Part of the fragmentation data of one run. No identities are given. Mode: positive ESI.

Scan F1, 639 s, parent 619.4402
m/z,int
619.439,100
540.008,4
123.041,3
193.086,3
617.415,2
477.984,2
195.099,2
617.457,2
617.501,2
197.076,2
329.158,2
616.446,2
255.122,2
181.086,2

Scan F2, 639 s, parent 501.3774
m/z,int
501.376,100
498.439,54
499.440,43
499.368,4
123.039,4
237.110,4
137.057,3
181.086,3
197.080,3
255.120,2
235.130,2
120.082,2
251.125,2
179.067,2

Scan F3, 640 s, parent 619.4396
m/z,int
619.439,100
617.461,4
617.428,4
193.085,3
123.043,3
540.001,3
237.107,3
313.165,2
616.539,2
137.060,2
195.099,2
617.386,2
150.101,2
209.078,2

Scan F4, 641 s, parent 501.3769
m/z,int
501.376,100
498.443,17
499.442,12
237.114,5
181.086,5
123.043,4
209.077,3
137.058,3
121.061,3
120.080,3
223.095,2
166.087,2
253.140,2
499.260,2

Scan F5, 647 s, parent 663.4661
m/z,int
663.467,100
123.044,4
223.098,4
661.500,3
661.446,3
339.144,2
319.151,2
255.113,2
197.083,2
181.084,2
421.219,2
291.149,2
660.310,2
661.548,2

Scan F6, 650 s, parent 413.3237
m/z,int
413.323,100
209.079,8
223.094,7
411.206,4
179.069,3
123.043,3
323.146,3
197.078,3
183.062,2
165.052,2
137.056,2
337.165,2
252.096,2
251.092,2

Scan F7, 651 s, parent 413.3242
m/z,int
413.325,100
123.043,7
137.056,4
183.064,4
179.103,4
223.095,3
283.115,3
209.080,3
411.307,3
179.069,3
253.103,3
267.124,3
235.133,3
195.099,2

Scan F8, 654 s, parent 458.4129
m/z,int
422.437,100
423.441,27
88.114,12
198.187,8
181.086,7
123.041,6
255.118,5
296.301,4
170.152,4
111.118,4
212.201,4
424.450,4
165.054,3
267.122,3

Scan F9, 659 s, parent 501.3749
m/z,int
501.374,100
305.157,4
237.105,2
295.148,2

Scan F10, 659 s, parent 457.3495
m/z,int
457.350,100

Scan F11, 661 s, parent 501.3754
m/z,int
501.375,100
501.216,5

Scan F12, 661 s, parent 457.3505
m/z,int
457.347,100

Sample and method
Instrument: maXis
Run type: standard
Material: synthetic N-acyl amide mixture from C23:1 fatty acid
Method: LC-MS/MS positive mode, maXis Q-ToF
Title: Synthetic mixtures of acyl amides
Tags: acyl amides, lipid
